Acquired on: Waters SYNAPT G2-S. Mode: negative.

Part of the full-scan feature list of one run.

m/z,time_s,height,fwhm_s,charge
609.238,362,5.8e4,20,1
427.152,362,1.1e4,17,-
677.222,362,9.0e3,20,-
445.198,362,7.8e3,17,1
641.174,362,6.1e3,29,-
448.153,362,5.5e3,17,-
563.234,362,3.5e3,29,-
387.178,362,2.8e3,25,-
449.135,362,2.0e3,21,-
259.151,362,1.8e3,17,-
453.167,366,9.7e4,17,-
503.181,366,4.6e4,17,-
317.119,366,1.2e4,17,1
201.111,366,1.0e4,20,1
439.152,366,9.2e3,17,1
385.105,366,7.8e3,17,-
476.150,366,5.2e3,20,-
429.186,366,3.2e3,24,-
219.064,366,1.8e3,20,-
141.092,366,1.7e3,25,-
431.184,371,1.4e4,15,1
477.224,371,1.2e4,28,1
377.175,371,9.6e3,15,-
537.222,371,5.9e3,24,1
387.195,371,5.0e3,15,-
361.144,371,3.4e3,15,1
499.204,371,3.2e3,28,-
223.093,371,2.7e3,32,-
443.183,371,2.5e3,24,-
431.220,371,2.4e3,20,-
511.207,371,2.4e3,20,1
403.153,371,2.2e3,20,-
539.238,374,7.3e5,17,1
462.168,374,5.5e4,24,1
607.223,374,2.8e4,20,1
407.185,374,1.9e4,20,1
383.147,374,8.1e3,25,1
577.214,374,7.4e3,15,-
179.107,374,5.7e3,20,-
530.153,374,4.6e3,29,-
